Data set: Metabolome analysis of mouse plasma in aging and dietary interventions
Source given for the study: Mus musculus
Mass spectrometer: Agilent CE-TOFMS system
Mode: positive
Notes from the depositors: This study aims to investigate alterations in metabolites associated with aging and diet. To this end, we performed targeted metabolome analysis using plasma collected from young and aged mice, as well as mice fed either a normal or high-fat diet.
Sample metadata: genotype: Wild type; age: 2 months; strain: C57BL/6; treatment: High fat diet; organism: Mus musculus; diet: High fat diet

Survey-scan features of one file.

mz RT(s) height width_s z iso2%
152.130 2155 2.9e3 59 - -
267.228 2155 2.6e3 13 - -
97.171 2156 4.0e3 17 - -
66.766 2157 4.1e3 3 - -
66.992 2157 3.3e3 5 - -
182.033 2158 3.3e3 80 - -
84.962 2158 2.7e3 51 - -
203.072 2158 2.6e3 7 - -
165.014 2159 2.7e3 51 - -
135.028 2159 3.2e3 11 - -
182.038 2159 2.9e3 15 - -
129.033 2161 5.3e3 27 - -
66.761 2161 4.1e3 7 - -
66.945 2163 3.3e3 3 - -
177.012 2163 8.5e3 7 - -
161.031 2163 7.0e3 7 - -
51.106 2164 2.4e3 45 - -
169.045 2165 3.8e3 7 - -
67.266 2165 2.8e3 4 - -
66.531 2166 5.1e3 7 - -
251.110 2166 2.9e3 8 - -
67.503 2167 2.2e3 8 - -
66.969 2167 3.3e3 9 - -
171.090 2169 3.7e3 13 - -
67.474 2169 2.2e3 3 - -
644.012 2171 8.9e3 17 1 -
457.353 2171 3.0e3 30 - -
204.582 2171 5.2e3 6 - -
66.408 2172 5.8e3 8 - -
151.095 2172 5.1e3 1189 - -
166.042 2172 3.4e3 20 - -
311.254 2173 8.7e3 86 - -
385.291 2173 2.8e3 45 - -
213.064 2173 3.8e3 12 - -
104.041 2174 3.3e3 33 - -
369.302 2175 5.9e3 117 - -
212.064 2175 4.8e3 26 - -
204.577 2175 6.9e3 10 - -
426.220 2175 3.3e3 63 - -
55.035 2176 6.4e3 19 - -
66.587 2176 4.3e3 5 - -
67.002 2176 2.8e3 5 - -
87.080 2176 2.3e3 6 - -
83.150 2177 2.2e3 21 - -
240.098 2178 8.7e3 37 - -
297.239 2178 4.7e3 17 - -
173.073 2179 2.3e3 7 - -
66.629 2179 4.1e3 6 - -
487.359 2179 3.5e3 537 - -
166.548 2180 2.3e3 23 - -
68.020 2181 3.5e3 11 - -
66.917 2181 2.7e3 4 - -
195.063 2182 5.2e3 15 - -
256.107 2182 2.7e3 11 - -
174.536 2182 2.6e3 21 - -
240.599 2183 3.0e3 34 - -
64.985 2183 2.4e3 7 - -
238.583 2183 2.3e3 30 - -
158.157 2183 3.5e3 5 - -
217.106 2183 2.5e3 30 - -
185.425 2183 2.3e3 4 - -
246.073 2184 8.2e3 31 - -
115.284 2184 5.8e3 9 - -
117.046 2184 5.5e3 5 - -
194.576 2184 3.4e3 35 - -
134.084 2184 2.4e3 9 - -
283.091 2185 7.5e3 23 2 -
238.084 2185 6.6e3 31 - -
193.090 2185 4.6e3 24 - -
185.386 2185 3.1e3 19 - -
275.099 2185 2.9e3 19 - -
248.086 2185 8.8e3 22 - -
205.072 2185 3.1e3 31 - -
75.223 2185 2.5e3 17 - -
160.052 2185 2.5e3 27 - -
149.077 2185 2.3e3 21 - -
126.080 2186 6.0e3 10 - -
163.132 2186 5.6e3 17 - -
284.102 2186 5.0e3 29 - -
352.584 2187 5.8e3 18 - -
190.078 2187 4.4e3 25 - -
202.564 2187 3.9e3 31 - -
297.239 2187 3.6e3 4 - -
328.068 2187 3.0e3 21 - -
288.077 2187 6.7e3 19 - -
371.112 2187 4.6e3 19 - -
328.105 2187 3.3e3 22 - -
353.090 2187 2.2e3 13 - -
66.249 2188 6.2e3 4 - -
336.099 2188 4.7e3 12 - -
134.080 2188 2.7e3 16 - -
103.039 2189 6.7e3 21 - -
135.065 2189 2.8e3 17 - -
112.065 2189 2.4e3 8 - -
292.094 2189 4.4e3 3 - -
344.596 2189 3.9e3 15 - -
67.163 2189 3.3e3 7 - -
289.094 2189 3.3e3 18 - -
168.099 2189 2.4e3 10 - -
115.317 2190 5.7e3 6 - -
